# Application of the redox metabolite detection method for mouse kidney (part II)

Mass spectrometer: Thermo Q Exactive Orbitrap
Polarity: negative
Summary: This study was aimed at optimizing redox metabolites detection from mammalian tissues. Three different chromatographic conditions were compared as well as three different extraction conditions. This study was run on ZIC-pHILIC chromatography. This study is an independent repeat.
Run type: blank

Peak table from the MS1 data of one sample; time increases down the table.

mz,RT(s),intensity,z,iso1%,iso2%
143.035,471,3.2e4,-,-,-
442.834,471,2.9e4,-,-,-
192.103,471,2.9e4,-,-,-
159.973,471,2.8e4,-,-,-
414.847,471,2.4e4,-,-,-
220.147,472,4.7e4,-,-,-
199.098,472,3.9e4,-,-,-
77.970,472,3.9e4,-,-,-
227.071,472,3.3e4,-,-,-
88.040,472,3.2e4,-,-,-
236.953,472,2.7e4,-,-,-
179.056,472,2.5e4,-,-,-
153.092,472,2.4e4,-,-,-
72.993,474,3.9e4,-,-,-
175.025,474,3.2e4,-,-,-
410.825,474,2.6e4,-,-,-
520.813,474,2.4e4,-,-,-
235.134,475,2.6e4,-,-,-
150.938,475,2.5e4,-,-,-
359.880,475,2.5e4,-,-,-
227.129,476,2.4e4,-,-,-
185.118,477,4.5e4,-,-,-
98.967,477,3.9e4,-,-,-
290.029,477,2.6e4,-,-,-
442.835,477,2.6e4,-,-,-
328.169,477,2.5e4,-,-,-
209.934,477,2.5e4,-,-,-
420.855,478,5.8e4,-,-,-
137.024,478,3.9e4,-,-,-
188.093,478,3.8e4,-,-,-
145.014,478,3.5e4,-,-,-
288.909,478,2.9e4,-,-,-
233.191,478,2.6e4,-,-,-
240.887,478,2.5e4,-,-,-
431.031,478,2.4e4,-,-,-
173.082,481,4.5e4,-,-,-
182.010,481,4.2e4,-,-,-
116.080,481,3.5e4,-,-,-
526.819,481,3.3e4,-,-,-
187.061,481,2.9e4,-,-,-
113.061,483,4.8e4,-,-,-
136.863,483,3.6e4,-,-,-
392.852,483,2.9e4,-,-,-
175.025,483,2.7e4,-,-,-
133.066,483,2.7e4,-,-,-
262.919,483,2.5e4,-,-,-
207.139,484,5.0e4,-,-,-
340.204,484,4.6e4,-,-,-
150.002,484,3.4e4,-,-,-
172.917,484,2.8e4,-,-,-
159.103,484,2.6e4,-,-,-
194.082,486,4.6e4,-,-,-
213.143,486,3.4e4,-,-,-
183.103,486,3.1e4,-,-,-
179.056,486,3.0e4,-,-,-
234.150,486,2.6e4,-,-,-
201.113,486,2.6e4,-,-,-
225.150,486,2.5e4,-,-,-
254.220,486,2.4e4,-,-,-
99.009,487,3.5e4,-,-,-
278.881,487,3.2e4,-,-,-
362.855,487,3.2e4,-,-,-
111.020,487,3.1e4,-,-,-
382.859,487,2.7e4,-,-,-
542.794,488,2.5e4,-,-,-
438.866,489,3.4e4,-,-,-
248.927,489,2.4e4,-,-,-
234.872,490,4.3e4,-,-,-
163.113,490,3.3e4,-,-,-
143.035,490,3.2e4,-,-,-
111.045,490,3.2e4,-,-,-
161.046,490,2.6e4,-,-,-
416.843,492,5.1e4,-,-,-
223.134,492,4.0e4,-,-,-
277.145,492,3.1e4,-,-,-
98.025,493,4.6e4,-,-,-
92.022,493,3.5e4,-,-,-
122.025,493,3.0e4,-,-,-
227.129,493,2.6e4,-,-,-
131.071,495,3.6e4,-,-,-
300.904,495,3.5e4,-,-,-
103.040,495,3.4e4,-,-,-
100.961,495,3.3e4,-,-,-
362.867,495,2.9e4,-,-,-
249.171,495,2.9e4,-,-,-
213.143,495,2.8e4,-,-,-
419.859,495,2.5e4,-,-,-
118.041,496,4.5e4,-,-,-
170.028,496,3.8e4,-,-,-
170.082,496,3.5e4,-,-,-
207.139,496,3.3e4,-,-,-
428.839,496,3.1e4,-,-,-
236.871,496,3.0e4,-,-,-
168.050,496,2.7e4,-,-,-
244.985,496,2.6e4,-,-,-
188.093,496,2.6e4,-,-,-
132.924,496,2.4e4,-,-,-
450.817,498,4.9e4,-,-,-
242.103,498,2.8e4,-,-,-
179.035,498,2.7e4,-,-,-
163.077,498,2.6e4,-,-,-
360.877,498,2.5e4,-,-,-
169.087,499,4.7e4,-,-,-
113.024,499,4.1e4,-,-,-
116.035,499,4.0e4,-,-,-
107.050,499,3.5e4,-,-,-
440.861,499,3.2e4,-,-,-
184.938,499,2.7e4,-,-,-
348.883,499,2.4e4,-,-,-
139.077,499,2.4e4,-,-,-
237.871,500,3.2e4,-,-,-
442.835,501,3.4e4,-,-,-
72.993,501,3.3e4,-,-,-
236.105,501,3.0e4,-,-,-
239.202,501,2.8e4,-,-,-
436.829,501,2.7e4,-,-,-
94.977,502,5.8e4,-,-,-
234.872,502,3.7e4,-,-,-
224.166,502,2.9e4,-,-,-
361.888,502,2.6e4,-,-,-
502.847,502,2.6e4,-,-,-
239.104,502,2.5e4,-,-,-
368.871,502,2.5e4,-,-,-
221.155,504,5.5e4,-,-,-
220.147,504,4.8e4,-,-,-
141.092,504,4.0e4,-,-,-
116.080,504,3.2e4,-,-,-
126.092,504,3.2e4,-,-,-
294.889,504,2.6e4,-,-,-
260.918,504,2.6e4,-,-,-
311.891,504,2.5e4,-,-,-
179.056,505,4.5e4,-,-,-
182.010,505,4.1e4,-,-,-
385.859,505,2.6e4,-,-,-
450.818,505,2.6e4,-,-,-
133.066,505,2.4e4,-,-,-
394.864,507,2.6e4,-,-,-
498.832,507,2.5e4,-,-,-
157.051,508,5.2e4,-,-,-
221.182,508,4.2e4,-,-,-
125.900,508,4.2e4,-,-,-
335.902,508,3.2e4,-,-,-
362.866,508,2.8e4,-,-,-
92.022,510,4.3e4,-,-,-
110.025,510,3.9e4,-,-,-
236.174,510,2.9e4,-,-,-
247.170,510,2.6e4,-,-,-
520.813,510,2.4e4,-,-,-
234.158,511,4.7e4,-,-,-
149.995,511,4.5e4,-,-,-
111.045,511,3.5e4,-,-,-
414.847,511,3.4e4,-,-,-
150.002,511,3.3e4,-,-,-
272.883,511,2.7e4,-,-,-
152.035,511,2.7e4,-,-,-
211.134,511,2.6e4,-,-,-
354.879,511,2.6e4,-,-,-
187.061,513,3.4e4,-,-,-
244.985,513,2.8e4,-,-,-
431.030,513,2.6e4,-,-,-
381.861,513,2.6e4,-,-,-
361.888,513,2.5e4,-,-,-
332.875,513,2.5e4,-,-,-
125.900,514,4.0e4,-,-,-
213.143,514,3.3e4,-,-,-
290.029,514,3.2e4,-,-,-
337.898,514,2.9e4,-,-,-
88.040,514,2.8e4,-,-,-
239.871,514,2.7e4,-,-,-
161.046,514,2.5e4,-,-,-
550.777,514,2.5e4,-,-,-
155.071,516,3.7e4,-,-,-
362.855,516,3.1e4,-,-,-
223.076,516,2.8e4,-,-,-
428.838,516,2.5e4,-,-,-
229.935,516,2.5e4,-,-,-
169.087,517,5.3e4,-,-,-
172.917,517,4.1e4,-,-,-
137.024,517,3.7e4,-,-,-
370.869,517,2.9e4,-,-,-
168.050,517,2.7e4,-,-,-
192.103,517,2.7e4,-,-,-
145.087,517,2.7e4,-,-,-
236.870,517,2.4e4,-,-,-
185.118,519,4.0e4,-,-,-
159.973,519,3.1e4,-,-,-
338.895,519,2.6e4,-,-,-
128.997,520,5.0e4,-,-,-
206.047,520,4.3e4,-,-,-
143.035,520,4.0e4,-,-,-
359.892,520,3.3e4,-,-,-
150.002,520,3.1e4,-,-,-
440.861,520,3.0e4,-,-,-
86.025,520,3.0e4,-,-,-
172.143,520,3.0e4,-,-,-
442.834,520,2.5e4,-,-,-
93.019,520,2.4e4,-,-,-
125.900,522,4.8e4,-,-,-
137.036,522,4.4e4,-,-,-
236.105,522,2.8e4,-,-,-
